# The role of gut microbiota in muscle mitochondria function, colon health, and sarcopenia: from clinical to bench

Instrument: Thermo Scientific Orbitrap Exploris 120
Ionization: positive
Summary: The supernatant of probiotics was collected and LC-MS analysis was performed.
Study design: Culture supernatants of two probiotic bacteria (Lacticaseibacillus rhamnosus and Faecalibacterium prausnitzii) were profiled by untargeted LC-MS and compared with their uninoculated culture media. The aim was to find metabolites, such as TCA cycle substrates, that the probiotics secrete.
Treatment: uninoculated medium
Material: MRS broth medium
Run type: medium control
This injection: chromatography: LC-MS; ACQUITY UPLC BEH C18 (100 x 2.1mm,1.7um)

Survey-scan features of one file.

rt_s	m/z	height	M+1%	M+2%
127	237.1	2.1e6	-	-
127	614.4	1.9e6	-	-
127	592.9	1.5e6	-	-
127	733.1	1.4e6	-	-
127	743.8	1.3e6	60	28
127	1062.6	1.2e6	56	-
127	572.8	1.2e6	-	-
127	1018.6	1.2e6	-	-
127	773.8	1.2e6	-	-
127	782.8	1.2e6	-	-
127	679.4	1.2e6	-	-
127	324.2	1.1e6	-	-
127	569.4	1.1e6	-	-
127	614.9	1.1e6	-	-
127	744.1	1.1e6	-	-
127	733.8	1.1e6	-	-
127	773.5	1.1e6	48	-
127	672.9	1.0e6	-	-
127	733.5	9.4e5	-	-
127	1143.7	9.2e5	87	-
127	707.9	8.6e5	-	-
127	759.2	8.6e5	59	-
127	149.1	8.3e5	-	-
127	758.8	8.2e5	74	-
127	635.4	7.9e5	-	-
127	573.3	7.7e5	-	-
127	830.3	7.7e5	44	-
127	787.5	7.1e5	-	-
127	543.3	6.5e5	-	-
127	807.9	6.5e5	-	-
127	787.2	6.2e5	-	-
127	879.9	6.2e5	-	-
127	1144.2	6.1e5	-	-
127	701.9	5.7e5	-	-
127	830.0	5.6e5	61	-
127	1111.6	5.5e5	-	-
127	786.5	5.4e5	-	-
127	730.1	5.4e5	-	-
128	559.1	8.4e6	-	-
128	783.5	4.1e6	21	-
128	783.8	3.3e6	-	-
128	783.2	2.9e6	60	-
128	302.2	2.5e6	-	-
128	239.1	2.2e6	-	-
128	587.3	1.4e6	-	-
128	397.2	1.3e6	-	-
128	773.2	9.8e5	78	-
128	336.1	8.2e5	-	-
128	852.8	7.5e5	-	-
128	801.8	7.2e5	-	-
128	786.8	6.6e5	-	-
128	1166.2	5.6e5	-	-
128	829.4	5.5e5	-	-
128	269.1	6.9e6	-	-
128	245.1	5.4e6	-	-
128	537.2	5.1e6	-	-
128	249.1	1.3e6	-	-
129	798.2	7.2e6	20	-
129	308.2	6.7e6	12	-
129	798.5	6.2e6	-	-
129	811.2	3.0e6	62	-
129	576.3	2.3e6	-	-
129	586.8	2.2e6	-	-
129	594.8	2.1e6	21	-
129	616.8	1.9e6	34	-
129	762.8	1.3e6	-	-
129	874.6	1.1e6	-	-
129	768.5	1.1e6	-	-
129	748.2	1.1e6	-	-
129	787.8	1.1e6	66	-
129	758.5	1.1e6	-	-
129	747.8	1.0e6	-	-
129	505.3	9.7e5	-	-
129	802.5	9.2e5	-	-
129	636.9	8.6e5	-	-
129	748.5	8.5e5	-	-
129	852.3	8.3e5	-	-
129	874.8	8.0e5	-	-
129	853.1	7.9e5	-	-
129	802.2	7.7e5	-	-
129	1187.8	7.3e5	-	-
129	802.8	7.3e5	-	-
129	816.8	7.0e5	-	-
129	874.1	6.1e5	-	-
129	774.8	5.7e5	-	-
129	635.9	5.7e5	-	-
129	760.9	5.6e5	-	-
129	896.1	5.6e5	-	-
129	708.6	5.5e5	-	-
130	797.8	6.1e6	35	-
130	840.9	4.3e6	-	-
130	485.2	3.7e6	22	-
130	826.5	3.6e6	-	-
130	840.5	3.2e6	-	-
130	826.9	2.3e6	-	-
130	267.1	1.8e6	-	-
130	636.4	1.4e6	-	-
130	852.5	1.3e6	-	-
130	789.2	1.2e6	-	-
130	243.1	1.2e6	-	-
130	762.5	1.0e6	48	-
130	595.3	1.0e6	-	-
130	817.2	1.0e6	-	-
130	852.1	9.1e5	-	-
130	899.5	8.9e5	-	-
130	788.2	8.4e5	-	-
130	366.2	8.4e5	-	-
130	863.8	7.9e5	-	-
130	337.2	6.8e5	-	-
130	772.5	6.5e5	-	-
130	229.1	5.7e5	-	-
130	173.1	6.5e6	-	-
130	813.2	5.7e6	-	-
130	377.1	3.4e6	-	-
130	1106.6	1.8e6	54	-
130	277.1	1.7e6	-	-
130	506.3	1.7e6	-	-
130	657.4	1.5e6	-	-
130	803.9	1.5e6	-	-
130	788.5	1.1e6	-	-
130	591.4	1.1e6	-	-
130	777.2	1.1e6	34	-
130	803.5	1.0e6	64	-
130	777.5	9.3e5	40	-
130	598.9	9.1e5	-	-
130	831.2	8.5e5	-	-
130	874.3	7.9e5	84	-
130	792.2	7.9e5	-	-
130	776.4	7.2e5	-	-
130	591.9	7.1e5	-	-
130	216.1	6.4e5	-	-
130	851.5	5.8e5	-	-
130	778.9	5.3e5	-	-
131	827.9	5.7e6	-	-
131	616.8	2.2e6	29	-
131	1150.7	1.6e6	79	-
131	816.5	8.9e5	-	-
131	613.4	8.7e5	-	-
131	730.6	7.5e5	-	-
131	609.8	7.1e5	-	-
131	830.8	6.6e5	-	-
131	399.1	6.5e5	-	-
132	827.2	7.2e6	52	-
132	855.5	3.9e6	-	-
132	598.4	2.0e6	-	-
132	660.8	1.5e6	-	-
132	639.3	1.4e6	-	-
132	617.3	1.2e6	-	-
132	803.2	9.8e5	67	-
132	657.9	8.7e5	-	-
132	808.2	7.3e5	-	-
132	613.9	6.1e5	-	-
132	937.0	5.9e5	-	-
132	779.8	5.4e5	-	-
132	884.9	3.8e6	-	-
132	855.2	3.7e6	74	-
132	124.0	3.3e6	-	-
132	619.9	3.3e6	-	-
132	841.2	3.0e6	-	-
132	342.2	3.0e6	-	-
132	841.5	2.9e6	-	-
132	597.9	2.6e6	-	-
132	899.2	1.8e6	-	-
132	701.4	1.8e6	34	-
132	818.5	1.5e6	-	-
132	818.2	1.4e6	63	-
132	679.9	1.3e6	-	-
132	609.3	1.2e6	-	-
132	701.9	1.2e6	-	-
132	818.9	9.5e5	-	-
132	861.2	9.5e5	-	-
132	846.5	9.1e5	-	-
132	831.5	7.6e5	-	-
132	817.5	7.5e5	-	-
132	832.2	7.2e5	-	-
132	896.3	7.1e5	-	-
132	690.2	6.8e5	-	-
132	804.5	6.3e5	-	-
132	93.6	5.8e5	-	-
132	364.2	5.7e5	-	-
132	648.4	5.5e5	-	-
132	806.9	5.4e5	-	-
132	823.2	5.3e5	-	-
133	855.9	3.6e6	-	-
133	870.2	3.2e6	-	-
133	884.6	2.9e6	84	-
133	885.2	2.7e6	-	-
133	552.4	2.4e6	-	-
133	641.9	2.1e6	28	-
133	723.4	1.6e6	-	-
133	302.2	1.5e6	-	-
133	312.1	1.5e6	-	-
133	290.1	1.3e6	-	-
133	817.9	1.1e6	-	-
133	121.1	1.1e6	-	-
133	230.1	9.4e5	-	-
133	1194.7	8.3e5	60	-
133	846.9	7.5e5	-	-
133	896.9	5.3e5	-	-
134	869.9	3.7e6	64	-
134	870.5	3.0e6	-	-
134	899.6	2.8e6	-	-
134	638.8	2.7e6	35	-
134	620.4	1.8e6	-	-
134	211.1	1.7e6	-	-
134	833.2	1.7e6	-	-
134	832.9	1.6e6	67	-
134	833.5	1.5e6	-	-
134	847.2	1.4e6	-	-
134	832.5	1.3e6	-	-
134	271.1	1.1e6	-	-
134	723.9	1.1e6	-	-
134	862.9	1.1e6	-	-
134	847.9	1.1e6	-	-
134	846.2	1.0e6	-	-
134	831.9	9.7e5	-	-
134	643.4	9.6e5	-	-
134	238.1	7.7e5	-	-
134	529.2	7.2e5	-	-
134	907.3	7.1e5	-	-
134	823.8	7.1e5	-	-
134	871.9	7.4e6	8	-
134	848.2	1.2e6	-	-
134	861.9	7.6e5	-	-
135	886.6	7.7e6	-	-
135	885.9	7.4e6	53	-
135	899.9	2.4e6	-	-
135	900.2	1.9e6	-	-
135	513.3	1.9e6	41	-
135	585.9	1.8e6	-	-
135	862.5	1.1e6	84	-
135	661.9	1.1e6	-	-
135	867.6	1.0e6	-	-
135	863.6	9.9e5	-	-
135	875.9	9.0e5	-	-
135	875.2	7.5e5	-	-
135	690.2	6.7e5	-	-
135	167.1	6.0e5	-	-
135	253.1	5.9e5	-	-
136	332.2	4.7e6	24	-
136	491.3	4.2e6	28	-
136	661.4	1.9e6	-	-
136	913.9	1.9e6	-	-
136	642.4	1.5e6	-	-
136	484.3	1.3e6	-	-
136	746.0	1.3e6	-	-
136	875.6	1.2e6	-	-
136	354.2	1.2e6	-	-
136	213.1	1.1e6	-	-
136	847.6	1.1e6	-	-
136	862.3	9.8e5	-	-
136	310.2	6.2e5	-	-
136	226.1	5.5e5	-	-
136	900.9	7.8e6	22	-
136	901.2	7.0e6	-	-
136	281.1	6.1e6	16	-
136	243.1	4.1e6	-	-
136	473.3	3.8e6	-	-
136	288.2	1.8e6	-	-
136	877.2	1.4e6	-	-
136	767.5	1.4e6	-	-
136	876.6	1.2e6	-	-
137	900.6	8.4e6	41	-
137	72.3	7.9e6	-	-
137	915.2	7.0e6	64	-
137	915.9	6.4e6	-	-
137	407.2	3.4e6	19	-
137	652.9	3.2e6	-	-
137	914.6	3.2e6	-	-
137	74.8	2.5e6	-	-
137	72.4	2.4e6	-	-
137	660.9	2.3e6	-	-
137	342.2	2.0e6	-	-
137	705.4	1.9e6	-	-
137	914.9	1.9e6	-	-
137	928.6	1.8e6	-	-
137	891.9	1.4e6	-	-
137	892.2	1.3e6	-	-
137	877.6	1.3e6	-	-
137	876.9	1.2e6	59	-
137	891.2	1.2e6	-	-
137	702.3	1.2e6	-	-
137	919.9	8.4e5	-	-
137	890.9	7.1e5	-	-
137	876.2	5.7e5	-	-
137	905.0	5.5e5	-	-
138	930.3	6.7e6	-	-
138	930.6	5.5e6	-	-
138	267.1	5.2e6	-	-
138	929.9	5.1e6	78	-
138	682.9	3.3e6	35	-
138	174.0	3.1e6	-	-
138	316.1	2.5e6	-	-
138	914.2	2.3e6	-	-
138	683.4	2.0e6	-	-
138	675.4	1.9e6	-	-
138	929.6	1.8e6	-	-
138	943.6	1.6e6	-	-
138	906.6	1.3e6	74	-
138	958.6	1.2e6	-	-
138	906.9	1.1e6	86	-
138	890.2	7.9e5	-	-
138	905.6	5.8e5	-	-
138	944.9	5.0e6	-	-
138	123.1	3.1e6	-	-
138	697.4	2.7e6	-	-
138	929.3	2.0e6	-	-
138	889.5	1.8e6	57	-
138	944.3	1.6e6	-	-
138	719.4	1.5e6	-	-
138	906.2	1.0e6	-	-
138	283.1	7.2e5	-	-
138	887.6	6.3e5	-	-
138	655.4	5.8e5	-	-
139	945.3	6.0e6	-	-
139	944.6	4.1e6	69	-
139	959.3	2.8e6	96	-
139	705.4	2.8e6	-	-
139	789.5	2.5e6	-	-
139	712.9	2.4e6	-	-
139	928.9	2.3e6	-	-
139	911.5	1.8e6	48	-
139	291.2	1.6e6	-	-
139	790.0	1.6e6	-	-
139	958.3	1.6e6	-	-
139	664.4	1.6e6	-	-
139	446.2	1.5e6	-	-
139	719.9	1.4e6	-	-
139	712.5	1.3e6	-	-
139	940.6	1.2e6	-	-
139	653.9	1.1e6	-	-
139	921.6	9.8e5	-	-
139	920.6	9.6e5	-	-
139	261.1	7.8e5	-	-
139	919.6	7.6e5	-	-
139	273.2	6.5e5	-	-
140	215.1	2.3e6	-	-
140	713.2	9.8e5	-	-
140	484.0	6.8e6	-	-
140	959.6	5.0e6	-	-
140	469.0	3.2e6	-	-
140	704.9	3.1e6	55	-
140	302.2	2.6e6	-	-
140	724.2	2.2e6	-	-
140	811.5	2.2e6	-	-
140	707.9	2.2e6	-	-
140	469.3	2.1e6	-	-
140	973.3	2.1e6	-	-
140	724.0	2.1e6	-	-
140	943.9	2.0e6	-	-
140	812.0	1.7e6	-	-
140	708.4	1.3e6	-	-
140	920.9	1.2e6	-	-
140	324.2	1.1e6	-	-
140	959.0	1.1e6	-	-
140	936.0	6.9e5	-	-
141	483.6	7.8e6	-	-
141	974.3	6.5e6	-	-
141	237.1	6.0e6	-	-
141	499.0	5.8e6	-	-
141	974.6	5.6e6	-	-
141	989.0	4.4e6	22	-
141	989.3	4.4e6	-	-
141	974.0	4.2e6	83	-
141	748.9	3.8e6	35	-
141	79.7	3.8e6	-	-
141	82.2	3.7e6	-	-
141	735.2	3.5e6	-	-
141	484.3	3.4e6	-	-
141	989.6	3.1e6	-	-
141	735.0	3.1e6	-	-
141	746.5	3.0e6	-	-
141	735.5	2.8e6	-	-
141	727.4	2.7e6	35	-
141	746.2	2.7e6	-	-
141	988.6	2.5e6	-	-
141	958.6	2.5e6	-	-
141	685.9	2.4e6	-	-
141	973.6	1.8e6	-	-
141	856.0	1.8e6	-	-
141	729.9	1.8e6	-	-
141	834.0	1.8e6	-	-
141	943.3	1.7e6	-	-
141	768.0	1.7e6	66	-
141	833.5	1.5e6	-	-
141	987.6	1.4e6	-	-
141	972.9	1.4e6	-	-
141	200.1	1.1e6	-	-
141	752.0	1.1e6	-	-
141	912.5	1.0e6	-	-
141	988.3	9.1e5	-	-
141	734.5	6.8e5	-	-
141	712.1	5.9e5	-	-
142	749.4	3.0e6	-	-
142	86.1	2.7e6	-	-
142	223.1	2.4e6	-	-
142	1003.6	1.8e6	-	-
142	756.9	1.1e6	-	-
142	726.9	3.7e6	39	-
142	757.5	2.4e6	-	-
